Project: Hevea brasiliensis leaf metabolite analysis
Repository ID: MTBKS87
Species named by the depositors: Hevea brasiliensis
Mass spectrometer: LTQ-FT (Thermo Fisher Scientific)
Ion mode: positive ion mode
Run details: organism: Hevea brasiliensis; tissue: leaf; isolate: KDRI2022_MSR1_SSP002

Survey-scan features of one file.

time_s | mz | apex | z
2143 | 800.283 | 8.2e3 | -
2143 | 775.296 | 7.1e3 | -
2143 | 818.984 | 6.5e3 | -
2143 | 359.747 | 6.1e3 | -
2143 | 1120.731 | 5.9e3 | -
2143 | 471.257 | 5.8e3 | -
2143 | 818.904 | 5.2e3 | -
2143 | 821.893 | 4.5e3 | -
2146 | 851.311 | 2.4e4 | 1
2146 | 497.200 | 1.1e4 | -
2146 | 581.236 | 8.0e3 | -
2146 | 266.233 | 6.5e3 | -
2146 | 553.930 | 6.0e3 | -
2146 | 793.307 | 5.6e3 | -
2146 | 272.191 | 4.7e3 | -
2146 | 795.346 | 4.2e3 | -
2146 | 851.263 | 3.8e3 | -
2148 | 540.613 | 1.8e4 | -
2148 | 447.219 | 1.5e4 | -
2148 | 990.398 | 1.3e4 | -
2148 | 541.281 | 8.9e3 | -
2148 | 822.409 | 6.9e3 | -
2149 | 442.265 | 2.3e4 | -
2149 | 995.354 | 2.0e4 | 1
2149 | 827.275 | 9.1e3 | -
2149 | 810.439 | 7.8e3 | -
2149 | 506.162 | 6.8e3 | -
2149 | 405.459 | 5.9e3 | -
2149 | 542.354 | 4.2e3 | -
2149 | 376.022 | 4.0e3 | -
2149 | 810.342 | 3.6e3 | 2
2153 | 304.641 | 1.4e4 | -
2153 | 249.206 | 1.1e4 | -
2153 | 812.421 | 8.2e3 | -
2153 | 608.273 | 4.9e3 | -
2153 | 298.189 | 4.6e3 | -
2154 | 655.310 | 1.5e4 | -
2154 | 304.634 | 1.0e4 | -
2154 | 266.233 | 7.1e3 | -
2154 | 309.004 | 6.4e3 | -
2154 | 757.269 | 4.7e3 | -
2157 | 405.459 | 8.9e3 | -
2157 | 619.205 | 5.6e3 | -
2157 | 311.988 | 5.2e3 | -
2157 | 609.346 | 4.5e3 | -
2159 | 249.206 | 1.1e4 | -
2159 | 545.330 | 9.9e3 | -
2159 | 561.827 | 3.8e3 | -
2159 | 405.698 | 3.6e3 | -
2161 | 843.439 | 6.9e3 | -
2163 | 335.581 | 1.2e4 | -
2163 | 577.205 | 9.2e3 | -
2163 | 693.111 | 9.2e3 | -
2163 | 271.183 | 7.2e3 | -
2163 | 229.140 | 6.1e3 | -
2163 | 540.593 | 3.8e3 | -
2167 | 311.995 | 1.8e4 | -
2167 | 381.036 | 1.3e4 | -
2167 | 591.194 | 1.0e4 | -
2167 | 305.142 | 8.1e3 | -
2167 | 1077.394 | 5.5e3 | -
2169 | 229.141 | 1.2e4 | -
2169 | 280.125 | 8.1e3 | -
2169 | 439.241 | 6.6e3 | -
2169 | 229.137 | 5.2e3 | -
2169 | 298.189 | 3.8e3 | -
2173 | 236.184 | 2.2e4 | -
2173 | 663.133 | 1.9e4 | -
2173 | 447.207 | 1.3e4 | -
2173 | 641.123 | 1.1e4 | -
2173 | 641.140 | 1.0e4 | -
2173 | 442.252 | 9.9e3 | -
2173 | 447.215 | 9.3e3 | -
2173 | 470.357 | 9.0e3 | -
2173 | 311.001 | 6.0e3 | -
2175 | 395.204 | 1.8e4 | -
2175 | 380.022 | 1.8e4 | -
2176 | 271.188 | 2.4e4 | -
2176 | 304.634 | 9.3e3 | -
2176 | 814.989 | 6.0e3 | -
2178 | 311.001 | 9.1e3 | -
2180 | 629.259 | 2.5e4 | -
2180 | 813.296 | 1.8e4 | -
2180 | 808.340 | 1.7e4 | -
2180 | 612.209 | 1.3e4 | -
2180 | 739.261 | 1.0e4 | -
2180 | 1118.640 | 5.4e3 | -
2180 | 611.277 | 3.7e3 | -
2181 | 382.029 | 6.5e3 | -
2185 | 236.184 | 1.8e4 | -
2188 | 379.039 | 2.6e4 | -
2188 | 709.249 | 1.5e4 | -
2188 | 540.947 | 1.4e4 | -
2188 | 811.904 | 8.0e3 | -
2188 | 309.004 | 6.7e3 | -
2188 | 843.409 | 4.9e3 | -
2194 | 803.290 | 2.0e4 | 1
2194 | 763.297 | 1.3e4 | 1
2194 | 381.036 | 1.2e4 | -
2194 | 798.334 | 1.2e4 | -
2194 | 249.206 | 1.1e4 | -
2194 | 405.196 | 8.0e3 | -
2194 | 405.459 | 7.9e3 | -
2194 | 807.346 | 4.8e3 | -
2194 | 811.878 | 4.8e3 | -
2196 | 304.641 | 1.4e4 | -
2196 | 405.208 | 8.7e3 | -
2196 | 610.299 | 6.4e3 | -
2196 | 803.246 | 5.0e3 | -
2196 | 935.335 | 4.7e3 | -
2202 | 305.142 | 6.2e3 | -
2203 | 236.184 | 2.2e4 | -
2203 | 304.634 | 8.9e3 | -
2203 | 272.191 | 4.8e3 | -
2206 | 637.226 | 1.3e4 | -
2206 | 579.222 | 8.8e3 | -
2206 | 208.039 | 5.4e3 | -
2206 | 562.320 | 4.9e3 | -
2206 | 266.227 | 4.4e3 | -
2210 | 469.354 | 2.3e4 | -
2210 | 382.029 | 8.1e3 | -
2210 | 614.206 | 6.4e3 | -
2210 | 821.392 | 5.7e3 | -
2210 | 611.263 | 5.1e3 | -
2214 | 677.148 | 2.0e4 | -
2214 | 655.138 | 1.1e4 | -
2214 | 655.156 | 1.1e4 | -
2216 | 405.459 | 7.2e3 | -
2216 | 311.001 | 6.8e3 | -
2216 | 551.352 | 3.7e3 | -
2218 | 607.191 | 2.0e4 | -
2218 | 609.232 | 7.4e3 | -
2218 | 863.312 | 6.7e3 | -
2220 | 540.612 | 2.2e4 | -
2220 | 1103.703 | 5.7e3 | -
2220 | 272.191 | 5.1e3 | -
2220 | 863.262 | 4.9e3 | -
2220 | 469.339 | 4.9e3 | -
2222 | 503.246 | 1.1e4 | -
2222 | 839.313 | 6.3e3 | -
2225 | 810.338 | 3.7e3 | -
2227 | 793.308 | 1.3e4 | -
2227 | 1101.616 | 4.8e3 | -
2230 | 236.184 | 1.8e4 | -
2230 | 540.947 | 1.5e4 | -
2230 | 1124.731 | 4.3e3 | -
2232 | 311.995 | 1.5e4 | -
2232 | 541.281 | 6.7e3 | -
2234 | 539.582 | 7.6e3 | -
2234 | 208.039 | 5.3e3 | -
2236 | 405.208 | 1.1e4 | -
2236 | 249.206 | 8.9e3 | -
2236 | 405.196 | 7.8e3 | -
2236 | 810.439 | 7.2e3 | -
2236 | 626.279 | 4.0e3 | -
2239 | 271.188 | 2.5e4 | -
2239 | 311.995 | 1.4e4 | -
2240 | 602.260 | 1.5e4 | -
2240 | 266.232 | 8.7e3 | -
2240 | 607.191 | 8.4e3 | -
2240 | 607.206 | 7.6e3 | -
2240 | 609.233 | 4.9e3 | -
2240 | 380.038 | 4.6e3 | -
2242 | 549.212 | 1.2e4 | -
2244 | 567.222 | 6.2e3 | -
2244 | 311.001 | 5.5e3 | -
2244 | 298.189 | 5.3e3 | -
2246 | 627.244 | 1.5e4 | -
2246 | 625.276 | 1.2e4 | -
2246 | 995.390 | 1.1e4 | -
2246 | 995.355 | 1.0e4 | -
2246 | 975.327 | 9.1e3 | -
2246 | 965.346 | 8.5e3 | -
2246 | 305.142 | 7.1e3 | -
2246 | 775.297 | 6.2e3 | -
2246 | 821.361 | 3.7e3 | -
2248 | 843.455 | 1.4e4 | -
2248 | 249.206 | 8.6e3 | -
2248 | 1030.367 | 7.9e3 | -
2248 | 541.281 | 6.6e3 | -
2248 | 1120.730 | 5.2e3 | -
2248 | 811.876 | 4.5e3 | -
2250 | 610.212 | 1.0e4 | -
2250 | 377.032 | 7.5e3 | -
2250 | 577.204 | 6.7e3 | -
2251 | 633.265 | 2.5e4 | 1
2251 | 1000.383 | 1.6e4 | 1
2251 | 650.319 | 1.1e4 | -
2251 | 316.646 | 9.3e3 | -
2251 | 316.639 | 8.9e3 | -
2251 | 1005.270 | 4.0e3 | -
2253 | 1005.338 | 1.8e4 | 1
2253 | 843.439 | 5.1e3 | -
2257 | 236.182 | 7.5e3 | -
2257 | 1119.643 | 5.4e3 | -
2257 | 311.001 | 4.7e3 | -
2257 | 843.408 | 4.0e3 | -
2259 | 610.275 | 2.2e4 | 1
2259 | 311.995 | 1.8e4 | -
2259 | 304.641 | 1.6e4 | -
